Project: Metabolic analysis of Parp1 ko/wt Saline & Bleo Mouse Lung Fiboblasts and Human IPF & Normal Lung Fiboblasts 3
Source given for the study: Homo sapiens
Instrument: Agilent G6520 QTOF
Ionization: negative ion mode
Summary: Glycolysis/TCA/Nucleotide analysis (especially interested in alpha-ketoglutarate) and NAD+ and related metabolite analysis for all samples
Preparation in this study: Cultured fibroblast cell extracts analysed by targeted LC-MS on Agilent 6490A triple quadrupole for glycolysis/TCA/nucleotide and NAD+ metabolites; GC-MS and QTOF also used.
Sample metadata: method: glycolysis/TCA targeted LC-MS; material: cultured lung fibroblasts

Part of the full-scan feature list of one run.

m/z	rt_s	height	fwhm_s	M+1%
299.006	368	9.8e2	10	-
235.179	369	1.1e3	43	-
138.019	369	6.7e2	21	-
185.152	369	5.4e2	36	-
181.007	371	5.2e2	34	-
469.947	371	5.2e2	21	-
357.930	372	8.0e2	62	-
113.019	372	6.1e2	16	-
387.012	372	5.3e2	21	-
345.008	372	4.9e2	13	-
269.245	375	6.8e2	9	-
286.106	375	5.1e2	10	-
250.039	376	8.2e2	14	-
345.083	376	8.0e2	13	-
293.176	376	6.4e2	20	-
240.059	376	6.0e2	52	-
249.975	376	4.8e2	33	-
757.986	378	5.8e2	9	-
210.933	378	5.6e2	10	-
242.176	378	5.5e2	23	-
197.806	378	5.2e2	49	-
269.241	379	6.5e2	12	-
116.073	379	5.3e2	27	-
130.085	379	4.9e2	10	-
262.062	380	7.9e2	15	-
330.915	380	6.1e2	16	-
177.041	381	8.1e2	23	-
994.019	381	6.1e2	24	-
299.002	382	9.6e2	20	-
176.986	382	8.1e2	13	-
340.995	382	5.5e2	8	-
142.019	382	5.4e2	63	-
195.032	383	5.4e2	7	-
429.009	385	4.9e2	28	-
297.043	387	6.5e2	27	-
258.920	388	1.0e3	67	-
347.011	388	8.6e2	8	-
250.036	388	7.5e2	5	-
757.980	388	7.3e2	36	-
262.059	388	7.3e2	12	-
303.228	388	5.7e2	9	-
250.039	390	8.0e2	27	-
132.900	391	7.0e2	9	-
209.065	392	6.1e2	4	-
192.957	392	6.1e2	12	-
858.966	392	4.8e2	9	-
152.931	393	8.3e2	34	-
347.006	393	7.7e2	23	-
330.914	393	7.4e2	6	-
469.943	393	6.4e2	68	-
345.008	393	5.2e2	4	-
387.020	394	7.8e2	4	-
828.989	394	7.0e2	34	-
305.245	394	6.9e2	26	-
92.927	394	6.2e2	20	-
984.991	394	5.7e2	15	-
181.002	394	5.4e2	4	-
224.027	395	6.0e2	13	-
286.100	395	5.9e2	17	-
994.029	396	7.6e2	40	-
176.987	397	8.8e2	9	-
345.012	397	7.8e2	10	-
262.061	397	7.3e2	11	-
242.176	397	6.1e2	14	-
211.066	397	5.9e2	37	-
968.983	397	5.6e2	9	-
265.006	397	4.8e2	17	-
209.069	398	8.7e2	26	-
968.998	398	5.4e2	19	-
1008.003	399	1.0e3	102	-
195.031	399	6.1e2	15	-
981.703	400	6.5e2	9	-
312.907	400	5.2e2	17	-
325.020	401	5.3e2	8	-
158.125	402	6.4e2	16	-
187.098	404	5.7e2	27	-
192.957	404	5.4e2	9	-
277.044	404	5.3e2	12	-
380.985	404	5.2e2	7	-
176.990	405	1.1e3	31	-
116.074	405	7.1e2	25	-
423.088	405	6.4e2	19	-
189.006	405	5.5e2	4	-
305.249	406	7.0e2	8	-
417.075	406	6.8e2	6	-
286.099	406	6.1e2	30	-
297.044	407	7.1e2	11	-
725.521	407	5.1e2	8	-
276.050	408	7.0e2	60	-
242.215	410	5.0e2	9	-
347.008	411	9.9e2	27	-
113.021	411	7.9e2	27	-
138.019	411	5.9e2	10	-
981.755	411	4.8e2	6	-
183.004	411	8.7e2	11	-
999.016	411	8.7e2	102	-
593.977	411	6.7e2	5	-
152.931	412	7.2e2	33	-
449.097	412	4.8e2	19	-
388.823	412	4.8e2	14	-
177.044	413	9.7e2	9	-
211.063	413	6.4e2	8	-
195.035	413	4.9e2	16	-
210.932	414	7.0e2	41	-
277.045	414	6.0e2	9	-
152.928	416	8.0e2	10	-
293.175	416	6.2e2	31	-
423.094	418	5.4e2	13	-
269.246	419	8.6e2	37	-
286.103	419	7.0e2	58	-
316.063	420	1.0e3	70	-
311.166	420	8.5e2	27	-
884.000	420	6.4e2	9	-
242.176	420	5.8e2	38	-
329.087	420	5.2e2	8	-
225.078	421	9.1e2	23	-
329.094	421	8.3e2	17	-
158.083	421	5.3e2	30	-
249.973	423	6.3e2	17	-
235.178	424	1.0e3	16	-
357.931	424	9.3e2	22	-
257.238	424	5.8e2	7	-
185.155	424	5.3e2	5	-
299.002	425	9.4e2	25	-
250.041	425	7.7e2	23	-
177.042	425	6.8e2	17	-
262.061	425	6.4e2	7	-
313.079	426	1.0e3	48	-
150.933	426	9.8e2	57	-
271.087	426	8.4e2	20	-
113.021	427	6.5e2	12	-
347.088	427	5.7e2	19	-
211.066	430	7.2e2	17	-
329.094	430	7.1e2	40	-
130.994	430	6.3e2	13	-
380.994	430	6.3e2	10	-
357.934	430	5.2e2	5	-
305.246	431	6.7e2	31	-
210.928	431	6.3e2	6	-
1176.233	432	1.0e3	25	-
603.959	432	9.5e2	30	-
978.975	432	8.7e2	47	-
481.967	432	8.2e2	5	-
840.004	432	5.1e2	24	-
132.899	433	6.6e2	11	-
137.892	433	5.1e2	13	-
984.993	433	5.1e2	33	-
303.231	433	5.0e2	37	-
435.083	434	8.3e2	68	-
249.975	434	5.0e2	6	-
201.036	435	5.1e2	27	-
130.087	436	7.5e2	52	-
858.977	436	5.5e2	37	-
417.073	437	8.3e2	68	-
316.065	437	7.4e2	11	-
276.048	438	7.8e2	57	-
199.169	438	6.0e2	14	-
299.002	439	9.0e2	8	-
269.247	439	7.8e2	33	-
828.988	439	6.8e2	56	-
380.985	439	6.5e2	20	-
593.975	439	6.3e2	42	-
195.029	439	5.7e2	7	-
250.036	440	8.7e2	9	-
142.018	440	5.3e2	11	-
177.039	441	7.3e2	13	-
481.962	441	7.1e2	20	-
265.147	441	5.6e2	21	-
332.915	441	5.5e2	15	-
924.046	441	5.3e2	5	-
469.947	443	6.2e2	19	-
187.097	443	5.6e2	25	-
138.018	443	5.2e2	13	-
271.087	444	9.0e2	17	-
253.218	445	1.1e3	7	-
211.062	445	7.6e2	11	-
340.993	445	7.1e2	34	-
277.046	445	5.6e2	26	-
185.150	445	5.2e2	7	-
311.171	446	6.1e2	10	-
232.924	446	4.8e2	19	-
357.934	447	9.4e2	10	-
796.021	447	8.2e2	21	-
347.084	447	7.5e2	31	-
262.059	447	7.2e2	19	-
250.038	449	7.9e2	21	-
330.916	449	6.5e2	30	-
192.959	450	5.1e2	8	-
984.999	450	4.8e2	9	-
112.986	452	4.8e2	9	-
235.181	453	8.4e2	66	-
709.941	453	7.8e2	27	-
305.245	453	6.8e2	19	-
357.929	454	9.4e2	5	-
388.129	454	5.7e2	50	-
242.220	456	6.8e2	10	-
211.063	456	5.9e2	26	-
158.124	456	5.0e2	13	-
299.005	457	7.8e2	14	-
999.026	458	7.3e2	9	-
